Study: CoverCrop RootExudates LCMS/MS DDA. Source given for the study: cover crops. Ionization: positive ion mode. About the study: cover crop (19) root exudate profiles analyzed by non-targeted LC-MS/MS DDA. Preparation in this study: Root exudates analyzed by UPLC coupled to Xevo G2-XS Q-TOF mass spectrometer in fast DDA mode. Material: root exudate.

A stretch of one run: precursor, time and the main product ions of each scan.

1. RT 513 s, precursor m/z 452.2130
(235.1329,12)
(281.2726,30)
(311.2556,100)
(325.2647,16)
(334.1525,13)
(335.1641,12)
(399.2845,15)
(406.2482,15)
(407.3415,14)
(435.2897,22)

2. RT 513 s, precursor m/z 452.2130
(55.0651,10)
(111.0560,14)
(146.0088,10)
(248.0034,8)
(280.2682,16)
(311.2576,100)
(311.2774,13)
(312.2595,7)
(312.2713,22)
(418.2655,8)

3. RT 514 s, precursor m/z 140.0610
(57.9362,5)
(80.9756,10)
(98.9647,10)
(98.9856,6)
(98.9909,19)
(115.0538,100)
(115.0600,49)
(140.0593,5)

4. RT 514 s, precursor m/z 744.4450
(89.0597,29)
(105.0694,21)
(121.0721,19)
(133.0871,100)
(177.1102,46)
(269.1531,37)
(309.1919,19)
(504.3023,24)
(727.4302,51)
(728.4421,19)

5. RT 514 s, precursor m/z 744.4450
(121.0637,42)
(133.0855,100)
(133.0944,26)
(177.1204,48)
(269.1551,44)
(309.0136,21)
(727.4257,58)
(727.4556,19)
(728.4410,21)
(744.4462,92)

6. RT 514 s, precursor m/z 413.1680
(149.0316,85)
(189.0592,92)
(239.1622,98)
(297.0470,83)
(298.0405,75)
(321.2502,98)
(353.1271,73)
(373.2562,83)
(386.1803,100)
(396.2828,81)

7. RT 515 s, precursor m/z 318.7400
(107.0837,14)
(126.0324,100)
(137.0608,21)
(145.1075,32)
(147.1172,13)
(156.0459,35)
(156.0967,43)
(176.0571,55)
(255.2097,24)
(274.2274,20)

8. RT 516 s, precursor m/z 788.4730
(89.0611,28)
(105.0740,9)
(121.0681,31)
(133.0859,48)
(165.0926,10)
(177.1136,49)
(269.1523,38)
(771.4536,58)
(772.4659,36)
(788.4750,100)

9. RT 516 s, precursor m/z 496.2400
(105.0768,49)
(135.0735,38)
(181.0988,41)
(223.0890,61)
(312.2920,59)
(341.1808,49)
(347.3017,67)
(411.3162,51)
(455.2221,100)

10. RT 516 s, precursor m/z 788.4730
(87.0451,10)
(89.0579,21)
(121.0658,18)
(133.0877,55)
(177.1121,31)
(177.1195,11)
(269.1574,23)
(771.4568,59)
(772.4631,24)
(788.4793,100)

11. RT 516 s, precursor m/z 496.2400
(210.0895,100)
(223.0878,71)
(223.0991,57)
(318.7040,35)
(318.9995,56)
(345.1530,40)
(397.2167,59)
(425.2060,37)

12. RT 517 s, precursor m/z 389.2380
(135.0810,100)
(196.0897,9)
(251.1413,8)
(252.1391,8)
(330.2572,11)
(345.1832,19)
(346.1931,16)
(371.2444,13)
(371.2567,29)
(389.2350,25)

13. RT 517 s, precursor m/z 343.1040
(105.0360,59)
(135.1175,34)
(159.0394,37)
(159.0459,100)
(160.0485,27)
(163.1196,35)
(191.1391,72)
(219.1392,64)
(241.1199,41)
(303.1781,27)

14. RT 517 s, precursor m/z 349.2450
(107.0852,15)
(119.0856,15)
(121.1011,9)
(135.0815,12)
(175.1477,12)
(191.1414,15)
(303.2682,100)
(304.2746,17)
(331.2648,51)
(332.2689,15)

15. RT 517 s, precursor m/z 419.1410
(191.1393,20)
(219.1331,31)
(219.1460,21)
(251.1626,41)
(267.0859,20)
(279.1453,17)
(279.1600,100)
(279.1712,18)
(337.1147,28)
(374.3224,21)

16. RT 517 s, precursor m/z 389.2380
(107.0493,19)
(135.0810,100)
(136.0853,6)
(196.0941,21)
(251.1429,7)
(330.1620,5)
(345.1884,31)
(346.1924,21)
(371.2547,14)
(389.2362,13)

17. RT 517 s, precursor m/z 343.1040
(105.0329,75)
(159.0442,58)
(173.1357,50)
(191.1439,100)
(191.1554,42)
(219.1358,59)
(219.1439,44)
(225.1284,28)
(241.1334,28)
(303.1824,36)

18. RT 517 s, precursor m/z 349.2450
(119.0857,18)
(121.1027,10)
(133.1009,13)
(135.0806,11)
(165.1295,15)
(175.1483,13)
(191.1456,20)
(303.2699,100)
(304.2712,16)
(331.2634,44)

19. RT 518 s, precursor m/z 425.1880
(110.0344,79)
(123.0427,39)
(138.0659,92)
(209.0828,8)
(210.0865,100)
(211.0927,27)
(237.1126,22)
(239.1271,17)
(343.1316,80)
(344.1416,11)

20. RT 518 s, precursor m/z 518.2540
(145.1116,100)
(462.7429,87)

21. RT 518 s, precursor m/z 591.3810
(444.3504,3)
(527.3782,3)
(545.3949,5)
(546.4112,3)
(555.3815,100)
(556.3824,37)
(556.4142,4)
(573.3922,17)
(574.3721,3)
(574.4031,5)

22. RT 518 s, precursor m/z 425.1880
(110.0337,60)
(123.0422,33)
(138.0655,78)
(209.0809,13)
(210.0875,100)
(211.0950,18)
(237.1117,14)
(239.1269,16)
(343.1346,69)
(344.1347,7)

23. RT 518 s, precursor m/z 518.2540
(97.0643,75)
(253.0933,92)
(396.1299,100)

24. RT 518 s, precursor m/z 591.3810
(426.3415,7)
(429.3423,4)
(472.3503,6)
(528.3781,4)
(545.3967,6)
(555.3791,100)
(556.3835,30)
(573.3895,12)
(573.4147,3)
(574.3820,5)

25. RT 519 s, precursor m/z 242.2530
(57.0706,39)
(71.0857,17)
(85.1039,16)
(103.0570,10)
(105.0296,14)
(105.0750,10)
(109.1045,13)
(123.0814,17)
(130.0682,11)
(228.0933,100)

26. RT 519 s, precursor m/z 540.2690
(540.2902,100)

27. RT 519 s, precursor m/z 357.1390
(93.0688,65)
(94.0678,53)
(121.0378,70)
(159.0905,45)
(205.1202,60)
(271.1709,47)
(296.2942,100)
(296.3048,50)
(297.2017,42)
(339.2185,49)

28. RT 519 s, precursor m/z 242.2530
(71.0847,12)
(85.1046,25)
(88.0731,20)
(95.0877,26)
(109.1039,15)
(123.0821,21)
(197.1353,17)
(213.1444,16)
(228.0923,100)
(228.1032,35)

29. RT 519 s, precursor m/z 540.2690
(540.2890,100)

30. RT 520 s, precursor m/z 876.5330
(121.0646,3)
(131.0707,4)
(133.0877,19)
(177.1128,8)
(219.1280,3)
(269.1511,7)
(859.4990,17)
(859.5283,11)
(860.5153,21)
(876.5331,100)

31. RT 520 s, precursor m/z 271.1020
(105.0331,57)
(105.0409,15)
(117.0658,12)
(123.0875,9)
(145.0674,13)
(173.0612,100)
(174.0635,14)
(211.0666,9)
(239.0944,13)
(254.1156,10)

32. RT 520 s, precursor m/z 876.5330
(89.0602,7)
(133.0875,17)
(177.1123,7)
(219.1272,5)
(269.1579,5)
(441.2819,7)
(697.9068,6)
(859.5053,15)
(860.4942,8)
(876.5307,100)

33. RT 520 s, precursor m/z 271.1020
(105.0346,52)
(117.0751,5)
(145.0655,14)
(173.0619,100)
(174.0663,6)
(225.0717,12)
(225.0839,7)
(239.0903,5)
(240.0937,6)
(254.1182,9)

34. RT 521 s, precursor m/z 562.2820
(562.3029,100)
(562.3790,1)
(562.6520,1)

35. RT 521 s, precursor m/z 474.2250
(273.1149,58)
(392.1080,49)
(392.1248,67)
(393.1162,100)

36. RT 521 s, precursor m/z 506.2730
(273.1468,9)
(277.1803,10)
(305.1755,79)
(306.1801,14)
(333.1713,37)
(337.2015,37)
(347.1841,7)
(365.1955,100)
(366.2007,17)
(369.2300,8)

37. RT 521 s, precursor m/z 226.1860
(88.0779,23)
(98.9658,2)
(102.0925,11)
(116.1135,2)
(142.0816,5)
(144.1386,100)
(145.1379,2)
(145.1464,2)
(159.0861,3)
(178.0851,3)

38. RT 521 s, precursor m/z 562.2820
(415.2241,100)

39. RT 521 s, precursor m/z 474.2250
(106.0809,52)
(161.0975,49)
(221.1401,41)
(310.1499,42)
(326.2549,46)
(351.1337,65)
(352.0918,100)
(393.1214,98)
(453.3786,44)
(456.3409,76)

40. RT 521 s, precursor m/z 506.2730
(273.1444,10)
(277.1794,9)
(305.1758,85)
(306.1802,13)
(333.1701,31)
(337.2024,34)
(347.1890,12)
(365.1962,100)
(366.1999,16)
(397.2201,8)

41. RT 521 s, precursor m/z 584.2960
(584.3159,100)

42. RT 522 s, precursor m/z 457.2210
(245.1487,25)
(245.1577,45)
(273.1514,74)
(277.1841,51)
(305.1767,100)
(306.1805,29)
(333.1672,13)
(337.2046,19)
(347.1853,15)
(428.2183,14)

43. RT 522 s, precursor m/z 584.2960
(584.3163,100)

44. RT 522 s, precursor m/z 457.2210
(227.1445,19)
(245.1466,12)
(245.1552,33)
(250.1254,10)
(273.1501,43)
(274.1507,16)
(277.1811,52)
(305.1759,100)
(306.1855,11)
(365.1935,8)

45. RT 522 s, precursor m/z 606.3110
(606.2621,1)
(606.3285,100)

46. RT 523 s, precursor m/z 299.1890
(107.0938,21)
(149.1250,26)
(159.1914,54)
(187.2281,100)
(199.1426,30)
(207.0882,26)
(214.1507,24)
(269.9473,22)
(281.2180,30)
(282.1958,26)

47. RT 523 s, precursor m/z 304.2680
(163.0529,65)
(171.1199,65)
(185.1474,81)
(190.1564,62)
(205.1882,97)
(217.1693,100)
(245.1501,70)
(245.1630,64)
(286.1915,81)
(287.2662,60)

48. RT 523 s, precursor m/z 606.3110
(606.3282,100)
(606.4062,1)

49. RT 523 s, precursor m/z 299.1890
(158.1835,62)
(158.1939,100)
(159.1142,55)
(159.1895,53)
(159.1973,64)
(187.2317,61)
(258.1975,53)
(267.0876,64)
(282.0580,80)
(282.0776,42)

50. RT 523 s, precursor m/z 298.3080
(157.0922,12)
(158.1893,93)
(159.1903,16)
(167.0956,10)
(184.2026,8)
(186.2203,100)
(199.1420,15)
(253.1479,12)
(267.0374,13)
(282.0461,11)

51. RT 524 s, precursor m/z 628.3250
(628.3399,100)
(628.6458,1)

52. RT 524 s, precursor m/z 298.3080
(132.0782,9)
(158.1913,64)
(186.2247,100)
(187.2284,13)
(200.1481,22)
(243.1447,9)
(255.1915,13)
(255.2021,11)
(282.2293,36)
(298.3073,11)

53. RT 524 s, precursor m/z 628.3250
(628.3415,100)

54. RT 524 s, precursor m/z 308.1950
(80.0501,7)
(80.0559,5)
(138.1303,5)
(164.1070,57)
(164.1148,20)
(192.1388,100)
(193.1418,12)
(193.1603,7)
(223.1372,5)
(244.2066,5)

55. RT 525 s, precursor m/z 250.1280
(218.1123,7)
(220.1173,14)
(221.1198,16)
(221.1309,14)
(222.1228,18)
(222.1321,17)
(234.1325,12)
(235.1356,100)
(235.1593,7)
(236.1351,7)

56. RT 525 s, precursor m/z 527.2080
(105.0752,33)
(163.1215,34)
(177.1165,43)
(240.1486,30)
(338.2756,45)
(352.6665,67)
(386.3287,100)
(428.1431,30)
(487.2422,64)
(510.2617,55)

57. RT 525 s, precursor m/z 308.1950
(107.0830,5)
(122.0604,5)
(136.0871,4)
(164.1069,51)
(165.1099,5)
(178.1220,10)
(192.1388,100)
(193.1389,4)
(264.1744,4)
(290.2136,4)

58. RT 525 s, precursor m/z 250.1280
(105.0762,11)
(135.1154,6)
(207.1160,5)
(208.1185,5)
(220.1143,10)
(221.1206,42)
(222.1276,32)
(235.1354,100)
(236.1409,8)
(236.1516,8)

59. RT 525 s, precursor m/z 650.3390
(105.0709,38)
(124.0764,32)
(243.1496,32)
(272.1481,35)
(343.1336,97)
(420.1197,44)
(424.2543,44)
(451.2363,100)
(473.2097,32)
(529.2811,43)

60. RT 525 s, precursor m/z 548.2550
(105.0718,67)
(105.0772,60)
(121.0645,100)
(133.0840,44)
(266.2035,74)
(299.1601,40)
(469.2132,62)
(507.7617,61)
(513.3062,55)
(518.6153,40)

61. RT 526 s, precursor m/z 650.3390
(133.0856,85)
(221.1426,51)
(228.1418,49)
(343.1313,100)
(343.1459,60)
(365.2769,40)
(366.2350,45)
(367.1765,66)
(404.7176,67)
(507.2792,45)

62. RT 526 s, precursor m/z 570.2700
(105.0771,47)
(133.0865,21)
(157.0901,20)
(203.1153,24)
(249.1910,33)
(360.2859,24)
(422.3138,19)
(422.7885,41)
(529.2615,19)
(570.2729,100)

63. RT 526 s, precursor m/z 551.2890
(105.0741,100)
(121.0690,23)
(133.0818,36)
(135.0868,33)
(166.0884,23)
(324.1581,24)
(337.1738,26)
(345.1549,30)
(479.2395,30)
(511.2348,37)

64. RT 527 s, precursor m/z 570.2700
(105.0673,70)
(163.1160,45)
(169.1027,45)
(174.1581,45)
(178.0782,63)
(235.1429,100)
(343.1302,46)
(391.2061,68)
(454.2646,45)
(570.2731,96)

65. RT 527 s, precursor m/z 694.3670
(105.0710,46)
(207.0644,91)
(211.1709,54)
(223.1371,41)
(280.7377,57)
(296.2527,51)
(322.2884,47)
(414.1064,42)
(525.2913,100)
(612.2792,79)

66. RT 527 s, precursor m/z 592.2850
(129.0604,39)
(151.1279,37)
(156.0782,47)
(257.2052,72)
(313.1592,45)
(381.1747,54)
(450.2067,42)
(465.7078,100)
(570.2838,55)
(570.8610,47)

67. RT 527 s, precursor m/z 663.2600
(144.0838,9)
(333.1659,10)
(337.1437,7)
(343.1292,100)
(343.1461,24)
(343.2087,15)
(344.1311,14)
(428.2644,10)
(464.1917,12)
(639.3350,8)

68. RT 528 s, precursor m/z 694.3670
(89.0545,38)
(154.1278,37)
(207.0665,100)
(217.1642,48)
(451.2404,35)
(506.7581,48)
(516.0396,63)
(640.3010,62)
(654.2995,37)
(668.3859,55)

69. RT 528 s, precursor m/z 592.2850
(84.0474,54)
(105.0614,78)
(204.1446,44)
(262.1179,38)
(308.7255,42)
(430.1970,42)
(502.2475,51)
(556.3728,37)
(570.2861,47)
(575.3106,100)

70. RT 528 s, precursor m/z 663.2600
(255.1327,6)
(275.0706,6)
(329.1654,7)
(343.1350,100)
(344.1333,11)
(384.3019,7)
(531.7988,5)
(546.2944,8)
(566.7363,6)
(584.7922,11)

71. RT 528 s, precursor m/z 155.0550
(115.0527,62)
(115.0612,22)
(127.0523,52)
(127.0628,14)
(128.0624,100)
(128.0746,16)
(129.0706,41)
(152.0622,35)
(152.0715,12)
(153.0726,59)

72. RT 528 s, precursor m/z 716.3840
(107.0529,78)
(135.0810,61)
(300.1247,46)
(316.9951,60)
(337.0892,49)
(383.0957,49)
(385.4105,60)
(503.6638,100)
(581.3251,75)
(670.3599,83)

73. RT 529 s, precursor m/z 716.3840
(229.0430,4)
(229.0531,5)
(263.1709,3)
(373.2350,5)
(460.2329,3)
(485.3078,3)
(548.8461,4)
(699.2213,3)
(702.0156,3)
(716.3939,100)

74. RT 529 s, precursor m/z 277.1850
(91.0613,52)
(95.0902,29)
(105.0718,51)
(107.0841,30)
(123.0787,41)
(133.1009,31)
(175.0535,30)
(201.0463,100)
(201.0642,33)
(203.0937,40)

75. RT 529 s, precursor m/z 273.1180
(143.0861,16)
(165.0679,15)
(165.0760,8)
(169.1008,20)
(171.0831,12)
(180.0918,11)
(185.1355,15)
(195.1180,100)
(196.1206,15)
(213.1285,19)

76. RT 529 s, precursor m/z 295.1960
(81.0698,86)
(95.0851,100)
(97.0618,40)
(105.0705,38)
(107.0884,48)
(109.1051,45)
(133.1054,70)
(153.1273,45)
(161.1341,37)
(179.1420,41)

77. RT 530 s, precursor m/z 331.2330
(119.0851,100)
(120.0901,10)
(121.1009,8)
(135.0855,8)
(175.1458,8)
(191.1422,16)
(212.2359,8)
(212.2569,8)
(281.1761,9)
(291.1753,9)

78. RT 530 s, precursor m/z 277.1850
(91.0497,18)
(121.1074,12)
(147.1206,13)
(149.1358,18)
(161.0493,31)
(175.0511,13)
(201.0482,100)
(203.1004,17)
(263.1705,20)
(264.0884,12)

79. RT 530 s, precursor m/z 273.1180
(143.0862,15)
(165.0703,22)
(169.1015,26)
(171.0811,13)
(180.0937,20)
(185.1315,12)
(195.1174,100)
(196.1231,14)
(213.1260,19)
(213.1350,8)

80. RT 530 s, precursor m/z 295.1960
(79.0567,23)
(81.0702,42)
(91.0546,25)
(93.0714,35)
(95.0876,100)
(105.0651,23)
(109.0714,23)
(135.1138,22)
(153.1292,29)
(249.2362,23)

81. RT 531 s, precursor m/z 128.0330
(77.0405,3)
(78.0449,6)
(78.0490,6)
(78.0538,4)
(102.0470,100)
(103.0455,3)
(103.0553,7)
(126.0402,3)
(126.0476,12)
(126.0567,8)

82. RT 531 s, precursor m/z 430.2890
(123.0467,15)
(128.0716,22)
(140.0723,78)
(141.0538,15)
(158.0822,100)
(176.0928,45)
(258.1540,13)
(358.2336,55)
(412.3092,35)
(413.3085,13)

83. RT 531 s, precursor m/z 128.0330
(77.0382,6)
(78.0479,12)
(87.0264,2)
(102.0472,100)
(103.0501,6)
(103.0581,2)
(126.0455,18)

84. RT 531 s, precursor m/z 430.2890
(128.0729,18)
(140.0701,100)
(158.0793,72)
(158.0908,29)
(176.0874,19)
(176.0961,24)
(358.2320,44)
(412.3015,29)
(412.3138,61)
(413.3073,17)

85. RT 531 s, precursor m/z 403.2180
(363.1964,6)
(385.2378,100)
(386.2294,7)
(386.2479,23)

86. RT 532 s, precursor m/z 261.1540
(91.0541,18)
(107.0911,13)
(109.0661,22)
(117.0787,13)
(135.0835,23)
(141.0788,15)
(149.0594,100)
(151.0750,39)
(163.0724,18)
(163.0801,13)

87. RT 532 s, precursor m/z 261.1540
(91.0553,21)
(93.0731,22)
(105.0725,17)
(107.0900,15)
(109.0682,27)
(129.0710,15)
(135.0823,49)
(137.0616,15)
(149.0623,100)
(151.0776,39)

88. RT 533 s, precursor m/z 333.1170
(121.0922,59)
(147.1115,57)
(199.9099,50)
(203.1100,84)
(233.1380,71)
(251.1313,49)
(255.1892,53)
(259.1369,56)
(286.1205,100)
(291.1711,53)

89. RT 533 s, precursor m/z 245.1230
(128.0629,37)
(129.0729,20)
(142.0746,5)
(143.0854,100)
(144.0883,5)
(157.1053,14)
(170.1062,5)
(231.0948,5)
(231.1070,15)
(245.1231,5)

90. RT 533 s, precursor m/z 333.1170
(160.9982,75)
(162.0633,42)
(189.0188,72)
(196.1021,37)
(213.0824,37)
(264.2059,47)
(266.0772,100)
(273.1579,37)
(292.1853,42)
(293.2041,60)

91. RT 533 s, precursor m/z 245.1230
(127.0541,5)
(128.0605,19)
(129.0708,7)
(142.0784,6)
(143.0865,100)
(144.0934,16)
(155.0866,9)
(157.0977,10)
(157.1077,5)
(231.1096,26)

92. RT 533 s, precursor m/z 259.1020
(129.0689,31)
(143.0839,29)
(155.0829,60)
(155.0916,42)
(157.0667,22)
(157.1021,47)
(171.1173,24)
(181.1024,65)
(199.1137,100)
(200.1192,19)

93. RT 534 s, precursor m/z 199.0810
(115.0563,30)
(128.0626,70)
(129.0700,100)
(141.0743,14)
(142.0773,33)
(143.0851,29)
(154.0771,15)
(155.0875,77)
(156.0908,17)
(157.0644,17)

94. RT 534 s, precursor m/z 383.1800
(175.1511,12)
(185.1328,9)
(203.1383,16)
(203.1482,21)
(213.1244,9)
(231.1414,100)
(235.1740,8)
(245.1522,10)
(263.1624,28)
(291.1644,31)

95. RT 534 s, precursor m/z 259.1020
(129.0706,29)
(143.0863,32)
(155.0864,100)
(156.0911,18)
(157.0683,18)
(157.1010,37)
(166.0817,11)
(171.1249,12)
(181.1016,50)
(199.1116,56)

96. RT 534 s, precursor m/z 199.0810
(115.0553,29)
(127.0554,18)
(128.0624,78)
(129.0703,100)
(141.0695,14)
(142.0781,39)
(143.0854,26)
(155.0855,62)
(157.0653,16)
(166.0780,19)

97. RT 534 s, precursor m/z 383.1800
(175.1575,36)
(185.1324,12)
(203.1384,35)
(203.1476,39)
(217.1210,12)
(217.1405,14)
(231.1378,100)
(232.1503,18)
(259.1274,14)
(263.1667,41)

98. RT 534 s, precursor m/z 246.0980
(107.0904,10)
(124.0880,25)
(145.0911,11)
(148.0863,7)
(156.0986,6)
(203.0979,8)
(230.0947,20)
(231.0995,45)
(231.1075,100)
(232.1131,15)

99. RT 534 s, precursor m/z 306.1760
(155.0864,39)
(156.0848,83)
(156.0956,32)
(158.1040,70)
(172.1199,46)
(182.1044,64)
(200.1158,100)
(205.1623,32)
(260.1956,55)
(288.2514,33)

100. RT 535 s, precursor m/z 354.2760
(109.1037,8)
(135.0831,100)
(189.0949,20)
(203.1373,12)
(229.1552,9)
(231.1376,18)
(231.1516,16)
(263.1685,14)
(295.1824,9)
(354.2790,10)
